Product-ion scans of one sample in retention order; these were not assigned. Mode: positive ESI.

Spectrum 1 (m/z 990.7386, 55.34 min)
605.7133|15, 645.8613|11, 648.7062|12, 651.7122|9, 666.8438|13, 717.8110|9,
828.6837|9, 832.6849|10, 838.7228|9, 844.9324|15, 854.8901|18, 890.3122|12,
896.5797|11, 905.6442|9, 944.8690|12, 955.4373|11, 972.7631|100, 973.9012|32

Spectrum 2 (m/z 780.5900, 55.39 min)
184.0251|11, 361.2679|22, 364.2574|2, 388.3311|3, 389.3087|35, 390.2761|2,
391.4367|2, 392.2953|87, 393.2812|8, 394.2944|4, 420.3275|100, 597.6143|2,
639.6113|36, 655.6895|11, 656.6907|7, 721.5248|12, 762.6188|29

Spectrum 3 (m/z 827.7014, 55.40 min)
184.0096|100, 184.9818|17, 628.5627|2, 629.5617|17, 643.6444|3, 666.6966|55,
685.6520|3, 686.6644|3, 687.6434|23, 769.5269|5, 785.6157|7, 809.7607|3,
810.7315|26

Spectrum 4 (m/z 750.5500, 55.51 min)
133.1006|2, 184.0724|100, 185.0761|29, 186.0766|12, 266.2832|2, 361.2697|4,
364.2591|3, 387.2870|14

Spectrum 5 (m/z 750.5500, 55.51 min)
184.0418|66, 185.0379|18, 186.0236|7, 359.2598|9, 361.2893|20, 364.2578|100,
365.2564|7, 366.2853|3, 371.0515|4, 386.3211|2, 387.3049|49, 390.2823|70,
392.3065|31, 609.5697|21, 626.6008|8, 707.5337|5, 732.5920|32, 733.5254|2

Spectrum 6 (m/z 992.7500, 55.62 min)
309.2776|27, 533.4810|14, 650.7944|18, 663.7032|24, 668.7700|62, 693.8130|15,
696.5445|14, 781.8558|21, 807.6643|14, 856.6953|48, 857.7127|22, 907.6280|17,
927.9140|17, 932.9794|22, 961.5432|23, 974.8497|100, 975.8305|92, 983.4194|17

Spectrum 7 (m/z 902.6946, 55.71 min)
184.0082|100, 184.8364|2, 574.7791|3, 592.5300|8, 603.5804|11, 719.6257|6,
766.7124|4, 782.7241|2, 843.7756|4, 885.7000|4

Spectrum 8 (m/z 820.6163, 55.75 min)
184.0182|100, 184.9546|6, 361.3244|3, 387.3882|5, 434.3327|17, 460.3890|20,
521.4882|2, 549.6180|10, 552.4430|5, 635.7378|10, 679.6302|21, 760.6345|3,
761.6852|14, 802.7074|11, 803.5881|3

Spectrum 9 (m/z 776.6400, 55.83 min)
184.0294|100, 185.0114|25, 186.0199|8, 294.3581|2, 385.2649|33, 387.2759|7,
390.2531|17, 392.2754|94, 577.6159|3, 591.5791|19, 634.7017|2, 635.6105|19,
652.6408|6, 733.5587|6, 758.5952|16

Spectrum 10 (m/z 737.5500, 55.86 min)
184.0348|68, 185.0698|27, 186.1217|27, 263.2730|37, 322.3071|8, 379.4306|18,
475.4409|20, 591.6499|84, 596.5892|11, 601.6061|17, 613.6050|100, 614.6556|8,
639.5984|10, 663.6292|17, 681.6071|14, 702.6927|46, 719.6542|31, 720.4890|31

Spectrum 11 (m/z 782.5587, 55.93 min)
184.0333|35, 363.2726|8, 390.2966|4, 391.3130|11, 392.3166|30, 393.3197|4,
394.2917|2, 420.3317|34, 421.3292|4, 422.3379|3, 599.5616|17, 602.6029|8,
620.6403|4, 627.6077|3, 641.6116|22, 723.5263|100, 764.6548|11

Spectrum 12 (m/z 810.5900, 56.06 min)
184.0388|68, 389.3179|6, 390.3032|9, 391.3479|6, 420.3347|17, 421.3356|29,
422.3312|15, 625.5541|19, 627.5895|16, 629.6784|4, 630.6541|31, 648.6782|16,
669.6572|39, 750.6019|19, 751.5944|100, 752.6125|9, 792.7014|12, 793.6495|4

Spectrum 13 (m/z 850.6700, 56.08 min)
184.0151|40, 551.4993|5, 577.5457|9, 651.6741|7, 709.6429|100, 710.4425|2,
782.6619|4, 790.6371|10, 791.6909|12, 792.6885|4, 832.4169|3, 833.5668|2

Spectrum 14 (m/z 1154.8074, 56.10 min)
650.6953|16, 668.7022|100, 669.7298|3, 830.8231|13, 974.8991|3, 992.7723|23,
1136.8145|4

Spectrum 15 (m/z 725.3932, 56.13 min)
333.3406|23, 339.9872|18, 351.3380|100, 361.2614|7, 362.3221|8, 364.2645|30,
365.2626|25, 666.5949|13, 669.6011|5, 681.6531|2, 682.5131|3, 706.5874|2,
708.1965|66

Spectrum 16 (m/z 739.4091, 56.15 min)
265.2159|4, 303.2910|3, 340.0061|18, 347.3769|27, 365.3654|100, 378.3085|4,
379.2901|4, 401.3323|2, 475.2643|3, 598.6398|3, 603.6658|8, 614.6612|3,
679.4825|2, 722.3329|45

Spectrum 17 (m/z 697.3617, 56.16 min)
305.3180|18, 311.2701|7, 312.2260|2, 323.3019|99, 339.9647|22, 573.5561|7,
599.5399|4, 641.5681|14, 678.7288|8, 680.1897|100, 680.9633|3

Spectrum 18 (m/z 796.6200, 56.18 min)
184.0066|100, 184.9933|4, 392.2721|17, 405.2983|7, 459.2256|6, 523.4859|6,
613.6710|3, 616.6383|46, 618.6299|5, 634.5816|20, 655.5967|84, 736.5812|5,
737.5687|72, 738.5885|3, 753.6053|5, 778.6036|6, 779.5388|5, 796.6311|7

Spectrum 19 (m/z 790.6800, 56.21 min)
184.0143|100, 184.9870|14, 605.5974|35, 649.5624|4, 772.7487|7

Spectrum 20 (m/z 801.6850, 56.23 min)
184.0368|100, 185.0415|12, 603.6651|2, 640.6670|8, 661.6827|12, 759.6424|5,
784.7547|14

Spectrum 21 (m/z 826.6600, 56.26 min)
184.0094|100, 184.9855|3, 504.4537|3, 627.5759|72, 641.5894|4, 684.6675|3,
685.6494|56, 766.6265|9, 767.5922|6, 808.7362|3

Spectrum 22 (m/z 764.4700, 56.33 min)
184.0212|73, 185.0237|21, 186.0242|12, 322.0078|22, 323.0685|6, 378.3230|9,
387.2828|4, 389.4145|15, 390.4169|39, 407.4350|33, 408.4217|100, 579.6392|7,
605.6632|3, 623.5477|31, 640.6491|25, 705.5319|3, 746.8036|9, 747.4706|36

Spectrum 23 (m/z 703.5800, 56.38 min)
184.0104|100, 339.2664|6, 340.2730|7, 364.2453|26, 365.2525|24, 685.5963|22

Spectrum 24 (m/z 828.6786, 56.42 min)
184.0316|100, 184.9359|6, 629.5980|11, 666.6842|18, 687.6854|6, 769.6139|3,
810.7491|5, 828.6710|4

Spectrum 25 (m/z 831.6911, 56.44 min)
184.0137|100, 185.0026|6, 668.7216|4, 669.6961|25, 705.5267|3, 772.5798|3,
773.5475|3, 788.5950|2, 813.7294|34

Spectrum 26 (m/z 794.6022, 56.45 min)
184.0395|100, 185.0617|2, 264.2224|2, 434.3544|4, 523.4627|4, 526.4066|3,
549.5271|2, 614.6620|4, 632.7762|2, 653.6017|67, 670.6831|5, 735.5836|31,
736.5779|2, 776.5535|3

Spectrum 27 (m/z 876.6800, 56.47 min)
184.0072|100, 526.4020|4, 577.5648|27, 603.5815|13, 691.7379|9, 735.6790|23,
817.7806|6, 858.5335|4, 859.6938|6

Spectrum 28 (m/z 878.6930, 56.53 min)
184.0100|100, 184.9272|4, 577.6718|2, 579.6305|3, 592.5361|3, 605.6396|3,
695.7448|2, 737.6392|5, 761.7082|3

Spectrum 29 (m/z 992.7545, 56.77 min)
650.7579|8, 663.8028|5, 668.6831|100, 691.8680|3, 830.1830|3, 830.8084|24,
856.7428|6, 907.6877|3, 975.0189|16, 975.8095|8

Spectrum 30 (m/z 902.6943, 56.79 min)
184.0258|100, 550.3827|2, 592.4871|6, 603.5406|16, 719.7368|4, 761.7725|14,
766.5651|8, 782.6445|6, 815.6045|3, 842.7020|8, 843.6762|47, 884.8458|5,
885.8090|9, 902.6954|15

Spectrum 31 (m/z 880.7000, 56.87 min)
184.0271|100, 185.0086|23, 185.9930|8, 506.5881|3, 579.5958|3, 593.5076|4,
594.5179|3, 607.6137|2, 739.6751|7, 793.6473|2, 821.6762|3, 862.7976|6,
863.5797|31

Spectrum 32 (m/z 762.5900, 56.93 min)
184.0032|100, 184.9962|20, 185.9941|8, 577.5298|11, 621.6855|6, 762.5953|2

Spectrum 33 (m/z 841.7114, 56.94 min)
183.9997|100, 339.9794|2, 656.6002|11, 700.7369|2, 717.6381|6, 781.6077|3,
823.7338|30

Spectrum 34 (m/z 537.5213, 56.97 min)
99.0751|8, 113.0228|9, 127.0520|12, 141.0979|15, 155.0977|23, 169.1279|17,
183.1451|11, 225.1491|39, 239.1607|15, 257.2922|6, 263.2238|25, 281.2237|100,
282.0952|7, 297.2636|26, 504.0494|13, 518.6713|6, 520.0033|51, 520.9867|7

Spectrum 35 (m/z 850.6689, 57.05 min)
184.0724|15, 484.3226|1, 688.6190|1, 850.6704|100

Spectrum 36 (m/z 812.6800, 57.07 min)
184.0724|70, 185.0761|3, 207.9969|7, 252.2673|20, 253.2707|18, 254.2748|4,
264.2673|100, 265.2706|89, 266.2734|25, 282.2778|7, 283.2803|6, 385.3867|2,
620.6221|3, 630.6146|2, 631.6169|5, 632.6211|16, 634.6368|7, 650.6349|3

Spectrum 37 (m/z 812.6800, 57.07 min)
184.0311|4, 264.2436|3, 265.2610|3, 619.6774|3, 620.6904|6, 627.5984|14,
630.6946|18, 631.6943|54, 632.6803|100, 633.7064|7, 634.6641|11, 648.6955|7,
649.6897|24, 650.6832|47, 753.6259|4, 794.7250|2

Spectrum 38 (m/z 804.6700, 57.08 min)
184.0420|100, 185.0150|23, 186.0296|7, 385.3022|4, 420.3373|11, 605.6084|26,
619.6326|5, 663.6280|6, 680.6824|13, 681.7704|2, 745.5201|6, 761.6184|3,
786.5806|4

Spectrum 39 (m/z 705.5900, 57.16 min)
184.0102|100, 184.9323|5, 453.2742|2, 579.3865|22, 687.6010|10

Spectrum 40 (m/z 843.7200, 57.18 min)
184.0174|100, 185.0086|26, 186.0332|6, 459.2570|4, 505.2095|6, 658.6810|3,
718.8108|2, 784.5953|3, 824.7664|17, 825.7625|34

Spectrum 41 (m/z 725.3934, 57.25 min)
333.3063|24, 339.9880|22, 351.3487|100, 361.2523|10, 362.2853|13, 364.2524|40,
365.2427|34, 601.6225|2, 627.6728|3, 666.5329|18, 669.5767|6, 681.6905|3,
682.6382|4, 706.8963|2, 707.7177|31, 708.4881|43

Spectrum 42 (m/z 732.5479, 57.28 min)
184.0455|100, 313.2604|3, 341.2824|4, 364.2456|13, 369.3187|4, 392.2829|17,
393.2658|5, 394.2798|2, 420.3408|22, 591.5947|11, 714.6265|8

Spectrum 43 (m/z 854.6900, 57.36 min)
184.0361|100, 185.0254|5, 655.6971|4, 713.6960|22, 794.6492|7, 795.6660|5,
836.5360|3, 837.6700|2

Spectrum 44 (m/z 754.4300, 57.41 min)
340.0003|19, 340.9996|6, 361.3509|16, 362.3635|38, 363.2735|14, 364.2888|6,
379.3787|37, 380.3731|100, 392.2880|50, 393.2723|19, 394.2828|7, 571.5010|4,
613.5995|23, 695.5187|21, 711.6096|10, 735.6165|7, 736.8032|27, 737.4768|42

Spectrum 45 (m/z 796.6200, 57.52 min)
184.0035|100, 184.9464|4, 459.2444|11, 523.4949|6, 537.5244|5, 551.4458|4,
613.5575|5, 615.6642|5, 616.7012|16, 634.7430|6, 655.5743|59, 736.6589|4,
737.5543|75, 738.5873|6, 753.5760|6, 763.5497|3, 778.6434|6, 779.6075|7

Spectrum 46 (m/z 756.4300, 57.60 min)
184.0543|8, 339.8951|5, 341.9664|13, 342.9785|5, 361.3776|11, 362.3843|33,
363.4079|5, 364.3903|10, 379.3915|28, 380.3928|100, 381.3773|24, 382.3888|29,
392.3417|8, 420.3539|6, 615.6808|8, 697.5220|23, 738.7519|16, 739.3979|57

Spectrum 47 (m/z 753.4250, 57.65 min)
340.0110|20, 361.3739|35, 379.3776|100, 736.3555|44

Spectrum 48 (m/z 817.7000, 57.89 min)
184.0396|100, 185.0110|23, 186.0260|6, 798.7462|9, 799.7520|24

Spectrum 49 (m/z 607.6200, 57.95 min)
266.2607|20, 267.2639|16, 284.2796|5, 285.2915|4, 340.3467|3, 341.3478|3,
551.3548|18, 588.7479|5, 589.6708|100, 590.7616|2, 607.6276|5

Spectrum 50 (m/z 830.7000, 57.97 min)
184.0134|13, 184.9760|2, 668.6748|100, 669.3857|4, 689.6843|14, 771.4527|2

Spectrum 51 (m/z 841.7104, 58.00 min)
183.9947|100, 184.9249|3, 655.7002|2, 656.5957|13, 717.7446|3, 781.6598|12,
782.6476|7, 783.7012|2, 823.7476|31

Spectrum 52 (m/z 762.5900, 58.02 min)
184.0242|100, 185.0144|22, 186.0229|8, 577.5412|14, 621.5386|5

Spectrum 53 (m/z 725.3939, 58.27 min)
333.3132|24, 340.0032|18, 351.3280|100, 361.2574|12, 362.2551|14, 364.2582|48,
365.2607|41, 600.5922|2, 601.6105|2, 627.6166|4, 666.4945|28, 669.5739|3,
681.5551|3, 682.5403|2, 706.7730|3, 707.7198|28, 708.4098|44

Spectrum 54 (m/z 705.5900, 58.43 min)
184.0186|100, 185.0473|4, 453.2011|2, 579.3921|25, 687.6270|10

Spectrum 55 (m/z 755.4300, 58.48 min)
340.0498|8, 340.9869|10, 342.0003|19, 362.4089|13, 363.4401|29, 364.3529|11,
379.4059|100, 380.4056|59, 381.3901|76, 392.3488|28, 393.3747|21, 394.3364|6,
614.5848|24, 695.5543|8, 696.5600|33, 699.4996|5, 737.7184|27, 738.4551|70

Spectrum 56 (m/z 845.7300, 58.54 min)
184.0311|100, 185.0304|18, 186.0286|4, 660.6816|7, 785.6674|2, 786.6268|3,
826.8695|4, 827.7895|12

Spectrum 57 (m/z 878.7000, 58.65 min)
183.9932|42, 577.5375|2, 579.5786|3, 605.6071|2, 737.6838|100, 738.2908|3,
742.6703|3, 819.7300|3

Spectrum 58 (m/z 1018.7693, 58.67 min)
411.3845|13, 547.8936|10, 589.6035|11, 642.5008|15, 676.7960|37, 746.7732|14,
801.2081|17, 822.7483|12, 838.8094|25, 867.0304|21, 882.4844|46, 931.3675|42,
933.2887|15, 972.8541|14, 983.5507|19, 999.4717|10, 1000.8547|100, 1001.6687|11

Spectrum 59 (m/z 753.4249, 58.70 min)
339.9738|20, 361.3604|37, 362.2392|5, 364.2340|3, 365.2451|2, 379.3616|100,
392.2682|16, 393.2887|14, 735.7587|13, 736.4346|35

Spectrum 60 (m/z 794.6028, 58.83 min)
183.9780|100, 184.9017|3, 264.1942|25, 292.2714|3, 521.4499|3, 523.5278|7,
549.5492|3, 611.5447|3, 614.6016|49, 616.6627|7, 632.6564|15, 653.5507|62,
670.5759|3, 735.5132|33, 736.5288|4, 751.6143|4, 776.5995|5, 777.5734|4

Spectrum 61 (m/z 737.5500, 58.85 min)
184.0225|71, 185.1517|24, 186.1425|31, 187.2063|15, 263.2809|52, 451.4470|20,
475.3696|27, 578.6036|13, 583.6738|22, 591.7161|89, 596.5383|22, 601.6412|24,
613.6295|100, 663.5166|18, 681.6209|34, 702.5045|88, 719.5757|53, 720.7767|64

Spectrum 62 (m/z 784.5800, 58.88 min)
184.0123|100, 184.8855|5, 390.2646|15, 392.2605|21, 393.3031|9, 395.4212|4,
420.3451|4, 446.3452|15, 448.4454|4, 599.5536|4, 601.5055|7, 621.7084|3,
643.7061|10, 697.6107|2, 724.5345|13, 725.5540|42, 749.6041|3, 766.6846|10

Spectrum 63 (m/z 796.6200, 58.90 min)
184.0426|100, 185.0715|4, 264.2871|4, 459.2632|20, 523.6125|19, 537.5272|9,
549.5630|43, 551.5080|10, 613.6888|5, 615.7122|12, 616.7071|14, 634.7099|39,
655.6092|59, 737.6099|79, 738.5994|4, 753.6341|6, 763.6426|6, 779.5947|12

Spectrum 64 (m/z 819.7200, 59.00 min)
184.0190|100, 184.9919|25, 185.9993|8, 463.2512|2, 634.6157|4, 760.6997|2,
800.7537|6, 801.7477|12

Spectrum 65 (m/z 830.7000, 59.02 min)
184.0077|22, 185.0135|3, 668.6815|100, 669.3001|4, 688.7523|2, 689.6749|23,
771.4817|3, 812.7327|3

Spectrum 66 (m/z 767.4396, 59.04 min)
184.0210|40, 184.9597|5, 339.9448|14, 375.3756|36, 393.3832|100, 526.4268|3,
625.6097|7, 626.5681|51, 627.6199|3, 642.6647|4, 643.7153|2, 707.5461|17,
708.5407|10, 711.6283|3, 723.5656|3, 724.5887|2, 748.8154|2, 750.2708|40

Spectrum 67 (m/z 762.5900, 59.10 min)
184.0312|100, 185.0351|24, 186.0118|8, 378.3332|2, 577.5469|25, 621.5699|2,
762.5958|4

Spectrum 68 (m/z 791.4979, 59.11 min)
184.0145|32, 185.0179|5, 321.9233|14, 417.4194|38, 435.4411|84, 605.5892|13,
606.5866|100, 649.5491|4, 650.5681|9, 731.6030|3, 747.6055|3, 774.3217|19

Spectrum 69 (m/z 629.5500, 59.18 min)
163.0922|3, 201.0927|3, 203.1932|3, 205.1304|3, 264.2326|30, 267.2769|5,
271.2323|10, 289.3014|6, 327.2424|3, 341.2747|100, 342.2842|43, 343.2822|20,
345.2480|24, 555.6398|4, 573.5065|3, 610.8157|3, 611.6359|5, 612.5309|4

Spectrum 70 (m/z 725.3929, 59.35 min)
333.3298|24, 339.9794|19, 351.3217|100, 361.2597|17, 362.2543|22, 364.2428|73,
365.2501|57, 542.7172|2, 600.5659|2, 601.6247|3, 627.5688|8, 666.5156|43,
669.6213|3, 681.5371|5, 682.5357|6, 706.7580|4, 707.6934|35, 708.4052|44

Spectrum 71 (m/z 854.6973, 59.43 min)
183.9969|66, 655.6955|3, 712.6755|4, 713.6602|100, 714.3291|4, 794.6358|6,
795.6041|5, 796.6454|6

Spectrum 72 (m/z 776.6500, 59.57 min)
184.0271|100, 184.9537|6, 385.2908|12, 387.3653|4, 390.2845|8, 392.2927|35,
577.6452|4, 591.5939|20, 635.6483|7, 733.5444|2, 758.5883|8

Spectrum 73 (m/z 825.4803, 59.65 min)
184.0152|6, 451.4576|100, 452.1876|4, 549.5261|5, 550.5217|10, 551.5136|3,
552.5084|3, 580.5178|3, 644.6793|4, 662.7787|2, 684.6572|5, 765.6327|14,
766.6325|10, 781.7114|2, 807.7906|11, 808.5023|100, 809.1201|3

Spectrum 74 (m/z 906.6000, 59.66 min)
184.0050|100, 185.0849|5, 283.1399|3, 592.5606|10, 646.5823|8, 723.8647|11,
765.7792|12, 770.7720|14, 819.6507|4, 821.7115|3, 824.8195|6, 838.7753|4,
846.6920|2, 847.7114|14, 848.3722|3, 855.8243|3, 888.8481|6, 889.7921|10

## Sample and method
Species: Homo sapiens
Acquired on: LTQ Orbitrap Velos
Preparation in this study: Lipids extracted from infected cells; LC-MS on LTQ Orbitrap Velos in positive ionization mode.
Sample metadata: treatment: icSARS-CoV delta ORF6 mutant infection; dose: MOI 5; time: 36 h post-infection; strain: 2B4; method: lipidomics, positive ionization, LTQ Orbitrap Velos; material: cells
Project: Lipidomics charactarization of SARS infected 2B4 cells positive ionization
